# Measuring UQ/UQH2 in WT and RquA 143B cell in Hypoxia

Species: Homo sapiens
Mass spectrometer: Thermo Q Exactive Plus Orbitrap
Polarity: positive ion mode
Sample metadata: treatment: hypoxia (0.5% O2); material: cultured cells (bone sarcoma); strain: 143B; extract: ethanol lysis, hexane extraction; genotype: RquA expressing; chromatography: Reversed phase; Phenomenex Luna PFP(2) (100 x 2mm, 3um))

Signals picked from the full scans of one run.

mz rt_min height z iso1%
801.673 1.12 1.5e5 - -
857.580 1.12 4.2e4 - -
708.569 1.12 3.7e4 - -
849.655 1.13 5.2e4 - -
885.554 1.13 3.8e4 - -
842.668 1.13 1.4e5 - -
702.539 1.13 9.8e4 - -
827.680 1.13 8.7e4 - -
844.670 1.13 8.7e4 - -
765.591 1.13 8.3e4 - -
791.536 1.13 7.3e4 - -
755.560 1.13 4.8e4 - -
850.513 1.13 4.3e4 - -
734.301 1.13 4.2e4 - -
827.693 1.14 6.5e4 - -
876.547 1.14 5.7e4 - -
887.550 1.14 1.2e5 - -
621.440 1.14 5.3e4 - -
845.530 1.14 4.9e4 - -
877.534 1.14 3.9e4 - -
633.640 1.15 4.4e4 - -
600.609 1.15 3.8e4 - -
887.545 1.15 1.2e5 1 75
829.690 1.15 7.6e4 - -
789.054 1.15 4.5e4 - -
850.495 1.15 5.7e4 - -
849.661 1.15 4.7e4 - -
765.596 1.16 6.9e4 - -
761.041 1.16 5.1e4 - -
852.503 1.16 4.8e4 - -
782.055 1.16 4.3e4 - -
791.541 1.16 7.3e4 - -
889.539 1.16 4.5e4 - -
664.534 1.16 8.3e4 1 54
734.301 1.16 4.1e4 - -
659.511 1.16 3.7e4 - -
865.653 1.17 1.1e5 - -
664.548 1.17 8.9e4 - -
780.051 1.17 8.4e4 - -
876.536 1.17 5.7e4 - -
746.326 1.17 5.7e4 - -
846.651 1.17 5.4e4 - -
851.503 1.17 3.8e4 - -
658.512 1.17 9.7e4 - -
694.562 1.17 6.4e4 - -
905.594 1.17 5.2e4 - -
843.689 1.18 7.2e4 - -
785.077 1.18 4.1e4 - -
708.558 1.18 4.9e4 - -
848.671 1.19 1.0e5 - -
805.556 1.19 5.4e4 - -
887.545 1.19 1.1e5 - -
845.538 1.19 4.1e4 - -
795.064 1.19 3.9e4 - -
793.065 1.20 8.4e4 - -
765.590 1.20 7.3e4 - -
843.722 1.20 6.4e4 - -
760.141 1.20 3.7e4 - -
615.487 1.20 4.9e4 - -
772.068 1.20 5.4e4 - -
902.562 1.20 5.1e4 - -
804.546 1.20 4.8e4 - -
876.534 1.20 4.8e4 - -
708.559 1.20 4.0e4 - -
614.486 1.20 1.3e5 - -
870.547 1.20 5.7e4 - -
801.661 1.21 1.7e5 - -
888.550 1.21 6.2e4 - -
849.664 1.21 4.6e4 - -
794.059 1.21 5.4e4 - -
893.680 1.21 3.8e4 - -
844.682 1.21 9.3e4 - -
708.564 1.21 4.3e4 - -
888.538 1.22 7.0e4 - -
876.544 1.22 5.2e4 - -
664.546 1.22 1.2e5 - -
760.958 1.22 5.9e4 - -
905.595 1.22 4.5e4 - -
840.662 1.22 1.0e5 - -
648.451 1.22 4.1e4 - -
892.680 1.23 6.9e4 - -
794.068 1.23 4.0e4 - -
888.551 1.23 6.3e4 - -
825.663 1.23 1.7e5 - -
786.124 1.23 3.8e4 - -
827.678 1.23 6.1e4 - -
665.532 1.23 5.4e4 - -
648.445 1.24 3.7e4 - -
728.560 1.24 6.4e4 - -
773.065 1.24 4.8e4 - -
850.516 1.24 4.3e4 1 70
604.535 1.24 1.2e5 - -
708.558 1.24 5.0e4 - -
868.499 1.24 3.8e4 - -
801.674 1.24 1.5e5 - -
827.692 1.24 8.2e4 - -
794.060 1.24 5.8e4 - -
806.066 1.24 4.5e4 - -
829.693 1.25 6.3e4 - -
785.071 1.25 4.6e4 - -
871.548 1.25 4.0e4 - -
786.055 1.25 4.0e4 - -
620.437 1.25 1.2e5 - -
772.060 1.26 4.2e4 - -
894.689 1.26 4.1e4 - -
751.535 1.26 1.0e5 - -
829.685 1.26 7.2e4 - -
888.550 1.26 7.3e4 - -
849.656 1.26 5.3e4 - -
755.562 1.27 5.3e4 - -
856.585 1.27 5.0e4 - -
890.681 1.27 3.8e4 - -
665.540 1.27 6.1e4 - -
874.549 1.27 3.7e4 - -
647.458 1.27 1.2e5 - -
631.623 1.27 8.4e4 - -
680.484 1.27 6.3e4 - -
600.609 1.27 3.7e4 - -
694.560 1.27 5.9e4 - -
841.701 1.27 5.5e4 - -
889.540 1.27 4.0e4 - -
767.045 1.27 3.9e4 - -
801.668 1.28 1.5e5 - -
689.533 1.28 3.8e4 - -
760.060 1.28 4.7e4 - -
830.560 1.28 4.9e4 - -
902.560 1.28 4.7e4 - -
828.540 1.28 3.8e4 - -
746.326 1.29 4.9e4 - -
846.518 1.29 4.3e4 - -
751.539 1.29 9.2e4 - -
865.648 1.29 8.7e4 - -
828.689 1.29 1.1e5 - -
795.065 1.30 4.3e4 - -
801.674 1.30 1.6e5 - -
604.401 1.30 3.9e4 - -
827.686 1.30 7.8e4 - -
844.683 1.30 8.9e4 - -
849.650 1.30 5.3e4 - -
805.558 1.30 5.0e4 - -
705.582 1.30 7.4e4 - -
738.549 1.31 5.6e4 - -
796.070 1.31 4.0e4 - -
787.372 1.31 7.3e4 - -
794.067 1.31 5.9e4 - -
905.594 1.31 4.7e4 - -
630.624 1.31 1.7e5 - -
632.635 1.31 1.4e5 1 39
620.437 1.31 1.4e5 - -
601.523 1.31 7.0e4 - -
806.068 1.32 3.7e4 - -
724.526 1.33 1.0e5 - -
708.555 1.33 5.1e4 - -
739.548 1.33 3.8e4 - -
843.714 1.33 7.2e4 - -
827.679 1.33 7.1e4 - -
868.676 1.33 6.7e4 - -
844.543 1.33 6.6e4 - -
840.651 1.33 8.6e4 - -
741.536 1.33 5.7e4 - -
694.561 1.33 6.7e4 - -
746.326 1.34 4.8e4 - -
885.548 1.34 3.8e4 - -
863.656 1.34 1.2e5 - -
610.591 1.34 8.3e4 - -
728.552 1.34 7.0e4 - -
853.679 1.34 3.7e4 - -
785.077 1.34 3.7e4 - -
801.053 1.35 7.5e4 1 70
827.689 1.35 8.6e4 - -
844.671 1.35 8.4e4 - -
780.052 1.35 7.5e4 - -
846.651 1.35 6.6e4 1 51
888.546 1.35 6.4e4 - -
849.657 1.35 5.6e4 - -
844.532 1.35 7.0e4 - -
791.527 1.35 4.2e4 - -
694.555 1.35 5.1e4 - -
805.563 1.35 4.1e4 - -
664.447 1.36 5.6e4 - -
843.713 1.36 5.4e4 - -
804.673 1.37 5.8e4 - -
892.682 1.37 6.6e4 - -
743.575 1.37 7.3e4 - -
788.311 1.37 5.0e4 - -
856.580 1.37 4.9e4 - -
804.550 1.37 4.7e4 - -
708.560 1.37 4.5e4 - -
728.555 1.38 6.7e4 - -
843.692 1.38 6.7e4 - -
889.544 1.38 5.3e4 - -
791.627 1.38 1.3e5 - -
781.053 1.38 5.0e4 - -
835.613 1.38 7.0e4 - -
801.670 1.40 1.5e5 - -
844.685 1.40 9.7e4 - -
708.554 1.40 6.3e4 - -
905.595 1.40 4.7e4 - -
787.303 1.40 7.3e4 1 69
773.065 1.40 4.1e4 - -
741.539 1.40 4.9e4 - -
786.122 1.41 4.3e4 - -
760.959 1.41 5.2e4 - -
734.457 1.41 5.1e4 - -
830.560 1.41 4.7e4 - -
767.040 1.41 4.1e4 - -
672.529 1.41 5.4e4 1 45
795.070 1.41 4.2e4 - -
791.625 1.42 1.3e5 - -
849.665 1.42 4.2e4 - -
835.609 1.42 7.2e4 - -
888.550 1.42 6.0e4 - -
853.678 1.42 4.3e4 - -
691.545 1.42 6.1e4 - -
845.529 1.42 4.1e4 - -
852.517 1.42 4.0e4 - -
765.592 1.43 7.8e4 - -
760.958 1.43 5.9e4 - -
876.548 1.43 4.8e4 - -
843.712 1.43 6.3e4 - -
791.647 1.44 1.5e5 - -
739.546 1.44 4.3e4 - -
858.600 1.44 4.3e4 - -
893.682 1.44 4.2e4 - -
684.205 1.44 4.1e4 - -
844.530 1.44 7.8e4 - -
741.543 1.44 5.4e4 - -
876.542 1.44 5.3e4 1 62
804.547 1.45 4.2e4 - -
888.545 1.45 6.8e4 - -
628.525 1.46 1.1e5 - -
786.112 1.46 4.3e4 - -
856.581 1.46 3.8e4 - -
615.627 1.46 1.2e5 - -
835.620 1.46 6.2e4 - -
791.626 1.47 1.1e5 - -
905.598 1.47 3.9e4 - -
665.535 1.47 7.8e4 - -
689.534 1.47 4.4e4 - -
843.691 1.47 5.6e4 - -
629.551 1.47 4.9e4 - -
791.648 1.48 1.4e5 - -
793.065 1.48 6.7e4 - -
765.580 1.48 9.2e4 - -
887.550 1.48 9.1e4 - -
861.514 1.48 6.0e4 - -
788.311 1.48 4.9e4 - -
781.046 1.48 4.0e4 - -
847.651 1.48 3.9e4 - -
788.055 1.48 6.3e4 - -
694.561 1.48 5.4e4 - -
843.714 1.48 5.8e4 - -
751.548 1.49 6.3e4 - -
616.636 1.49 6.0e4 - -
849.658 1.49 5.9e4 - -
830.553 1.49 3.8e4 - -
680.484 1.49 7.1e4 - -
785.073 1.50 4.6e4 - -
887.546 1.51 8.4e4 - -
830.691 1.51 4.2e4 - -
634.645 1.51 3.7e4 - -
760.958 1.51 5.1e4 - -
765.587 1.51 7.8e4 - -
788.310 1.51 5.0e4 - -
885.548 1.51 4.5e4 - -
806.070 1.51 4.4e4 - -
887.554 1.51 1.0e5 - -
794.065 1.51 3.9e4 - -
835.609 1.52 7.0e4 - -
694.562 1.52 5.9e4 - -
751.550 1.52 5.6e4 - -
830.559 1.52 4.0e4 - -
805.564 1.52 4.9e4 - -
795.069 1.52 3.7e4 - -
788.379 1.52 4.8e4 - -
887.542 1.53 9.2e4 - -
804.551 1.53 4.4e4 - -
858.599 1.53 4.3e4 - -
794.063 1.53 3.8e4 - -
787.486 1.54 8.4e4 - -
791.625 1.54 1.6e5 - -
705.582 1.54 7.6e4 - -
902.564 1.54 5.0e4 1 54
804.674 1.54 6.7e4 - -
801.672 1.54 1.5e5 - -
765.581 1.55 8.7e4 - -
772.061 1.55 4.5e4 - -
751.549 1.55 6.2e4 - -
826.671 1.55 1.5e5 - -
828.549 1.55 5.3e4 - -
786.124 1.55 4.3e4 - -
794.069 1.55 4.7e4 - -
843.714 1.56 5.2e4 - -
601.522 1.56 7.2e4 - -
620.439 1.56 6.8e4 - -
631.623 1.56 6.6e4 - -
633.640 1.56 5.9e4 - -
680.483 1.56 4.2e4 - -
889.553 1.57 4.7e4 - -
845.528 1.57 4.5e4 - -
835.607 1.57 7.8e4 - -
785.069 1.57 3.8e4 - -
848.668 1.57 1.0e5 - -
828.536 1.57 6.1e4 - -
806.069 1.57 3.9e4 - -
829.692 1.58 6.8e4 - -
894.691 1.58 3.9e4 - -
886.518 1.58 8.1e4 - -
788.379 1.58 5.0e4 - -
788.314 1.58 5.3e4 - -
653.551 1.58 7.1e4 - -
765.575 1.58 8.6e4 - -
853.679 1.58 4.3e4 - -
887.557 1.59 9.6e4 - -
801.056 1.59 6.4e4 - -
786.123 1.59 4.1e4 - -
851.677 1.60 1.2e5 - -
760.958 1.60 5.4e4 - -
772.070 1.60 4.8e4 - -
734.458 1.60 4.3e4 - -
801.678 1.60 1.5e5 - -
863.651 1.60 1.2e5 - -
751.537 1.60 7.6e4 - -
861.518 1.60 5.6e4 - -
906.602 1.60 4.1e4 - -
761.040 1.60 3.8e4 - -
760.062 1.60 3.7e4 - -
705.582 1.61 8.0e4 - -
856.581 1.61 3.9e4 - -
805.557 1.61 4.1e4 - -
830.558 1.61 3.8e4 - -
600.610 1.61 4.7e4 - -
787.487 1.62 9.1e4 - -
761.879 1.62 7.2e4 - -
844.682 1.62 9.7e4 - -
751.552 1.62 4.8e4 - -
866.671 1.62 1.2e5 - -
835.596 1.62 8.9e4 - -
787.372 1.62 7.7e4 - -
846.654 1.62 6.2e4 - -
804.550 1.63 3.9e4 - -
765.584 1.63 8.3e4 - -
828.549 1.63 7.4e4 - -
843.709 1.63 6.6e4 - -
791.624 1.63 1.5e5 - -
704.520 1.64 1.5e5 - -
819.598 1.64 9.5e4 - -
786.368 1.64 1.6e5 - -
841.707 1.64 5.4e4 - -
788.379 1.64 5.3e4 - -
846.645 1.64 5.3e4 - -
665.535 1.65 7.9e4 - -
636.498 1.65 3.7e4 - -
704.538 1.65 1.6e5 - -
888.564 1.66 4.6e4 - -
852.681 1.67 9.6e4 - -
765.584 1.67 8.9e4 - -
843.730 1.67 6.8e4 - -
760.957 1.67 5.6e4 - -
751.548 1.67 5.2e4 - -
791.646 1.67 1.6e5 - -
846.650 1.67 6.1e4 - -
705.537 1.67 5.8e4 - -
804.674 1.67 5.4e4 - -
830.692 1.67 3.9e4 - -
843.711 1.68 6.2e4 - -
893.680 1.68 4.0e4 - -
620.437 1.68 5.2e4 - -
680.486 1.68 4.7e4 - -
818.725 1.68 5.0e4 - -
786.367 1.69 1.4e5 - -
705.584 1.69 6.7e4 - -
704.536 1.69 1.7e5 - -
741.541 1.69 5.8e4 - -
876.546 1.69 3.7e4 - -
886.532 1.70 6.6e4 - -
905.593 1.70 5.1e4 - -
781.564 1.70 1.1e5 - -
765.578 1.70 8.7e4 - -
805.553 1.70 5.4e4 - -
760.957 1.70 5.1e4 - -
801.058 1.70 4.3e4 - -
847.648 1.70 4.2e4 - -
615.627 1.71 1.4e5 1 56
761.876 1.71 8.2e4 - -
751.552 1.71 5.1e4 - -
785.083 1.71 3.8e4 - -
760.808 1.71 1.5e5 1 45
746.879 1.71 3.7e4 - -
604.532 1.72 1.7e5 - -
801.666 1.72 1.6e5 - -
843.731 1.72 8.0e4 - -
705.582 1.72 7.8e4 - -
728.549 1.72 7.3e4 - -
849.655 1.72 5.5e4 - -
854.564 1.72 4.9e4 - -
882.598 1.72 4.4e4 - -
844.528 1.72 3.7e4 - -
848.665 1.72 1.0e5 - -
704.535 1.73 1.3e5 - -
